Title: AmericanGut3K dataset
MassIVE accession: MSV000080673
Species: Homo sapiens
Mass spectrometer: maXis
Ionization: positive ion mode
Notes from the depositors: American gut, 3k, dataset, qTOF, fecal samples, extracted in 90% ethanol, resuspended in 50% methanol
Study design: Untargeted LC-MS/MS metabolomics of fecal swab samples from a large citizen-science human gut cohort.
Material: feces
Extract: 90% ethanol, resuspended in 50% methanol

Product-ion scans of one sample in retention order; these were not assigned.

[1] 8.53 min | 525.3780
522.5994(1.000)
523.6014(0.573)
525.3760(0.316)
522.5504(0.046)
523.1662(0.034)
521.3643(0.032)
136.9955(0.032)
523.4451(0.029)
227.1981(0.029)
523.0988(0.029)

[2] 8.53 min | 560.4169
557.4391(1.000)
558.4432(0.479)
117.0932(0.284)
115.1125(0.173)
233.1748(0.126)
339.3241(0.081)
311.2962(0.076)
175.1321(0.071)
118.0937(0.060)
173.1545(0.059)

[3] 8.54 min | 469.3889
469.3879(1.000)
467.3404(0.229)
466.5389(0.210)
467.5330(0.095)
389.8645(0.028)
466.4837(0.026)
240.2261(0.025)
231.1697(0.021)
311.2960(0.021)
449.8209(0.018)

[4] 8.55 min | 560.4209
557.4402(1.000)
175.1325(0.441)
117.0918(0.418)
558.4424(0.305)
115.1132(0.256)
173.1557(0.180)
115.0767(0.142)
233.1776(0.127)
86.0617(0.108)
339.3314(0.066)

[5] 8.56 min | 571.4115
569.4017(1.000)
173.1555(0.279)
571.4139(0.177)
214.1562(0.146)
185.1354(0.141)
117.0933(0.127)
231.1974(0.100)
81.0317(0.085)
275.1089(0.081)
115.1153(0.074)

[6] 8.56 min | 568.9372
115.1128(1.000)
173.1561(0.965)
566.4072(0.609)
117.0929(0.500)
231.1957(0.470)
227.1991(0.386)
310.3126(0.376)
174.1625(0.371)
429.2867(0.342)
214.1599(0.327)

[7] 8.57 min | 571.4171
569.4022(1.000)
173.1534(0.430)
214.1576(0.278)
115.1125(0.232)
571.4161(0.208)
185.1389(0.160)
175.1353(0.158)
117.0927(0.140)
81.0334(0.138)
86.0620(0.119)

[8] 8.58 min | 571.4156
569.4040(1.000)
173.1545(0.544)
81.0325(0.302)
115.1117(0.289)
117.0902(0.210)
227.2038(0.201)
571.4188(0.156)
185.1380(0.111)
233.1732(0.111)
214.1554(0.106)

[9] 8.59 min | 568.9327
173.1563(1.000)
115.1109(0.990)
565.5723(0.711)
81.0312(0.599)
185.1374(0.574)
117.0886(0.569)
101.0971(0.462)
566.4112(0.416)
214.1434(0.391)
175.1364(0.386)

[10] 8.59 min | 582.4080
582.4094(1.000)
311.2892(0.290)
115.1128(0.225)
580.4841(0.217)
312.2973(0.205)
580.8879(0.193)
214.1593(0.188)
579.4351(0.147)
173.1529(0.135)
580.4423(0.121)

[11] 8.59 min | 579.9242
311.2972(1.000)
115.1146(0.800)
579.9248(0.639)
571.9217(0.546)
559.4583(0.523)
243.1785(0.485)
177.1124(0.477)
214.1512(0.438)
420.4179(0.423)
577.4809(0.400)

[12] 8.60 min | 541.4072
541.4051(1.000)
539.3818(0.132)
282.2774(0.124)
312.2975(0.115)
87.0452(0.103)
522.4568(0.092)
241.1352(0.078)
203.1314(0.076)
526.4410(0.076)
283.2769(0.073)

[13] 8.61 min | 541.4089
541.4099(1.000)
283.2803(0.201)
538.6083(0.141)
487.3439(0.138)
183.1795(0.121)
538.5610(0.107)
203.1328(0.097)
312.3009(0.094)
227.1993(0.091)
199.1332(0.087)

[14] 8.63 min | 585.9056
227.2013(1.000)
585.9074(0.347)
582.9062(0.203)
228.2078(0.144)
582.4020(0.132)
309.2890(0.130)
311.2912(0.104)
199.1367(0.102)
583.3909(0.087)
583.9133(0.085)

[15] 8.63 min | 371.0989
369.4326(1.000)
368.4261(0.208)
267.0015(0.065)
92.0585(0.063)
95.0884(0.061)
294.1375(0.059)
115.0770(0.055)
241.9339(0.055)
270.9721(0.051)
285.0042(0.049)

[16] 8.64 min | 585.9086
227.2018(1.000)
585.9082(0.305)
228.2083(0.226)
199.1695(0.098)
583.4039(0.098)
227.1574(0.083)
255.2347(0.067)
117.0931(0.065)
263.1923(0.059)
115.1140(0.055)

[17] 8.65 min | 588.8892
227.2012(1.000)
588.8956(0.354)
585.9114(0.176)
228.2040(0.147)
586.4279(0.125)
311.3018(0.115)
586.8843(0.089)
117.0914(0.068)
558.0151(0.054)
339.3296(0.050)

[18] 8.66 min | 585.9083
227.2012(1.000)
585.9077(0.350)
228.2063(0.138)
558.0312(0.092)
199.1344(0.081)
389.2573(0.066)
582.9124(0.065)
583.4238(0.062)
345.2274(0.060)
405.3728(0.059)

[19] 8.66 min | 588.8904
227.2020(1.000)
588.8883(0.601)
585.9092(0.506)
586.4120(0.149)
311.2935(0.089)
310.3167(0.075)
586.8993(0.070)
339.3230(0.068)
228.2015(0.059)
115.1092(0.051)

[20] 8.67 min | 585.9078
227.2004(1.000)
585.9051(0.492)
228.2093(0.333)
583.4324(0.198)
255.2352(0.177)
582.3853(0.109)
323.2116(0.104)
122.1039(0.093)
133.0888(0.093)
311.3064(0.091)

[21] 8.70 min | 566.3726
566.3736(1.000)
227.2020(0.600)
564.3973(0.251)
563.8930(0.151)
282.2788(0.111)
311.2970(0.086)
183.1750(0.081)
199.1744(0.079)
310.3083(0.076)
228.1999(0.072)

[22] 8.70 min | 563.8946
227.2029(1.000)
310.3137(0.486)
282.2792(0.480)
563.8976(0.455)
228.2089(0.303)
183.1731(0.282)
311.2932(0.266)
561.3275(0.229)
233.1775(0.177)
560.3746(0.170)

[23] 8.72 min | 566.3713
566.3783(1.000)
227.1989(0.599)
310.3097(0.510)
282.2824(0.341)
228.2079(0.202)
283.2751(0.199)
89.0604(0.182)
563.8993(0.182)
175.1013(0.142)
327.3436(0.142)

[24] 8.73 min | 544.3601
544.3628(1.000)
227.2002(0.547)
133.0851(0.157)
541.3729(0.140)
516.7945(0.137)
87.0451(0.123)
197.0783(0.123)
542.3689(0.123)
81.0341(0.117)
485.2356(0.103)

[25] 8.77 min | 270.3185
270.3161(1.000)
245.7562(0.090)
99.1169(0.073)
268.7528(0.066)
97.1007(0.043)
213.1074(0.040)
85.1021(0.035)
166.1633(0.035)
98.9875(0.028)

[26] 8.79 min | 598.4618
173.1539(1.000)
115.1127(0.631)
185.1345(0.388)
231.1953(0.348)
214.1573(0.331)
117.0900(0.262)
233.1748(0.196)
289.2406(0.169)
175.1313(0.160)
115.0801(0.150)

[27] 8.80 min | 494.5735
494.5663(1.000)
98.9858(0.207)
267.1724(0.054)
435.3594(0.039)
155.0107(0.039)
270.3265(0.029)
383.3444(0.025)
492.3493(0.025)
457.3425(0.023)
377.4086(0.022)

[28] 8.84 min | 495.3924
98.9855(1.000)
435.3602(0.186)
457.3470(0.141)
267.1715(0.100)
268.1810(0.088)
436.3665(0.083)
116.9967(0.080)
229.0522(0.069)
382.3382(0.056)
111.1167(0.051)

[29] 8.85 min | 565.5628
565.5703(1.000)
310.3090(0.873)
282.2800(0.692)
281.3002(0.227)
562.3282(0.224)
283.2796(0.173)
311.3188(0.151)
299.3026(0.149)
526.2324(0.119)
157.1272(0.111)

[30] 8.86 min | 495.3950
98.9855(1.000)
267.1722(0.206)
435.3584(0.176)
436.3697(0.139)
477.3055(0.080)
457.3467(0.068)
242.2918(0.053)
388.4150(0.053)
493.2958(0.053)
335.2897(0.049)

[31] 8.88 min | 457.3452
457.3461(1.000)
122.0718(0.106)
187.0415(0.086)
255.2349(0.084)
410.3182(0.067)
436.4113(0.059)
395.2048(0.056)
386.1806(0.053)
218.0221(0.050)
133.0842(0.045)

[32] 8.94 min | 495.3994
98.9849(1.000)
435.3641(0.221)
267.1759(0.161)
100.9904(0.090)
436.3799(0.080)
242.2884(0.078)
320.6609(0.078)
139.0249(0.075)
171.0681(0.071)
193.1945(0.071)

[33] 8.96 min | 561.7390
310.3113(1.000)
282.2818(0.897)
299.3069(0.163)
327.3411(0.132)
559.3765(0.126)
311.3151(0.117)
281.2947(0.094)
283.2843(0.072)
309.3291(0.070)
559.4714(0.050)

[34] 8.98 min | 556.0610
117.0921(1.000)
175.1330(0.819)
186.1235(0.394)
233.1751(0.259)
124.0867(0.250)
553.4034(0.247)
157.1058(0.231)
389.2552(0.216)
223.0652(0.200)
81.0323(0.194)

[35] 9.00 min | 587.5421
587.5486(1.000)
531.2415(0.093)
83.0834(0.086)
145.1254(0.086)
334.2439(0.084)
293.2245(0.079)
294.1237(0.077)
242.1164(0.071)
419.1239(0.071)
95.0823(0.062)

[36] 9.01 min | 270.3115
270.3155(1.000)
85.1030(0.061)
252.2741(0.043)
98.1068(0.036)
253.1251(0.030)
172.9744(0.029)
230.2568(0.028)
95.0831(0.026)
158.1772(0.025)
109.0956(0.024)

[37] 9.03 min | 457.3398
457.3435(1.000)
120.9676(0.105)
241.1195(0.099)
137.0465(0.090)
197.1053(0.087)
133.0668(0.084)
153.0771(0.078)
289.1624(0.073)
288.2619(0.070)
291.2579(0.070)

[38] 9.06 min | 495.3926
98.9853(1.000)
267.1772(0.170)
435.3530(0.094)
457.3353(0.061)
89.0557(0.054)
87.0428(0.051)
233.1893(0.051)
267.1408(0.051)
87.0305(0.047)
345.3557(0.047)

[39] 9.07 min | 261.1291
261.1326(1.000)
147.0783(0.123)
164.1111(0.104)
201.0765(0.104)
244.1742(0.094)
138.0640(0.091)

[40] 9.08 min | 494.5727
494.5676(1.000)
98.9847(0.534)
435.3570(0.096)
267.1726(0.095)
116.9978(0.070)
436.3547(0.038)
165.0209(0.031)
268.1826(0.026)
339.1074(0.023)
457.3444(0.021)

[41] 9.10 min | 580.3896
580.3882(1.000)
310.3128(0.312)
227.2011(0.286)
255.2309(0.286)
117.0898(0.250)
175.1340(0.177)
256.2379(0.156)
577.5627(0.141)
282.2789(0.138)
577.9153(0.125)

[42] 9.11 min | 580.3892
580.3921(1.000)
227.2013(0.573)
577.9068(0.259)
255.2308(0.226)
296.2607(0.142)
157.1071(0.135)
283.2669(0.135)
117.0919(0.107)
293.2129(0.107)
302.1983(0.105)

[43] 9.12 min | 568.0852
310.3120(1.000)
282.2802(0.837)
565.5693(0.681)
566.5673(0.363)
283.2832(0.287)
309.3278(0.210)
311.3140(0.201)
327.3370(0.185)
299.3070(0.170)
281.2940(0.167)

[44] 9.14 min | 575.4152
117.0926(1.000)
175.1359(0.516)
233.1764(0.446)
186.1252(0.317)
215.1470(0.259)
244.1682(0.235)
262.2012(0.233)
573.3658(0.213)
227.2061(0.173)
115.0780(0.158)

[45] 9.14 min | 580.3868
580.3863(1.000)
255.2336(0.300)
577.9140(0.240)
175.1375(0.228)
310.3121(0.210)
186.1300(0.198)
447.3091(0.186)
296.2645(0.183)
117.0891(0.162)
97.1032(0.159)

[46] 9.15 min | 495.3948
98.9852(1.000)
267.1747(0.247)
268.1802(0.097)
436.3638(0.079)
435.3636(0.069)
177.1155(0.046)
493.2191(0.045)
99.1193(0.039)
114.0678(0.039)
242.2961(0.039)

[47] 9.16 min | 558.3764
558.3782(1.000)
124.0870(0.321)
98.9857(0.226)
185.1236(0.200)
87.0465(0.196)
543.5002(0.181)
287.2888(0.162)
556.3544(0.162)
515.3363(0.158)
117.0947(0.151)

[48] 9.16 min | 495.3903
98.9853(1.000)
435.3625(0.206)
267.1704(0.177)
493.2365(0.109)
493.5464(0.104)
457.3374(0.089)
436.3630(0.082)
268.1800(0.063)
100.9875(0.055)
175.0772(0.055)

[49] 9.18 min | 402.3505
402.3483(1.000)
137.0612(0.369)
138.0712(0.206)
177.0908(0.174)
163.0821(0.131)
355.2074(0.103)
125.1317(0.094)
191.1082(0.086)
151.1454(0.083)
79.0551(0.080)

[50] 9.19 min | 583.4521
583.4543(1.000)
580.8902(0.339)
233.1747(0.182)
157.1255(0.173)
580.4116(0.125)
516.3449(0.123)
186.1255(0.118)
558.0323(0.118)
81.0320(0.107)
215.1505(0.107)

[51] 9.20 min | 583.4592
581.4385(1.000)
583.4536(0.626)
117.0942(0.101)
81.0350(0.073)
244.1658(0.073)
280.2586(0.057)
389.2417(0.054)
101.0948(0.049)
581.2632(0.049)
268.3050(0.047)

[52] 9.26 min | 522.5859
203.1796(1.000)
190.9056(0.923)
124.0583(0.730)
435.3778(0.692)
209.7959(0.635)
195.0589(0.616)
504.4719(0.616)
288.8373(0.596)
87.0453(0.577)
108.0908(0.539)

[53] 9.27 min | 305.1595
305.1591(1.000)
175.1463(0.140)
303.1348(0.083)
303.1837(0.065)
92.9798(0.062)
93.0689(0.062)
285.2643(0.062)
82.9440(0.054)

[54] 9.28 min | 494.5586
98.9854(1.000)
267.1737(0.162)
435.3658(0.146)
116.9942(0.124)
436.3602(0.089)
87.0451(0.060)
208.1535(0.038)
453.3347(0.037)
418.9776(0.034)
409.1464(0.033)

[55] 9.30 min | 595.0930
117.0919(1.000)
310.3091(0.191)
108.0875(0.184)
283.2592(0.182)
244.1736(0.172)
175.1317(0.163)
291.2191(0.151)
355.0796(0.142)
311.2982(0.128)
233.1735(0.103)

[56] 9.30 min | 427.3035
427.3083(1.000)
416.1949(0.158)
167.0736(0.141)
139.1453(0.091)
425.3249(0.077)
409.2779(0.074)
90.9795(0.061)
215.1459(0.054)
425.3594(0.054)

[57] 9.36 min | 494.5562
98.9851(1.000)
435.3607(0.181)
267.1691(0.169)
389.3789(0.044)
457.3315(0.043)
116.9981(0.040)
283.2623(0.040)
437.2748(0.040)
475.4008(0.040)
214.2564(0.037)

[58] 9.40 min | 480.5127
480.5176(1.000)
98.9844(0.103)
229.2422(0.102)
256.2711(0.068)
228.2339(0.058)
93.0739(0.053)
311.3055(0.038)
124.9374(0.034)
331.0999(0.034)
478.4366(0.033)

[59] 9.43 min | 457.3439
457.3457(1.000)
454.4372(0.159)
454.3341(0.099)
437.3185(0.093)
115.0772(0.083)
353.1776(0.053)

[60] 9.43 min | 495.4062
98.9856(1.000)
267.1720(0.344)
435.3597(0.286)
87.0427(0.213)
457.3433(0.107)
116.9962(0.090)
453.3082(0.084)
209.1291(0.064)
97.1001(0.060)
177.1194(0.058)
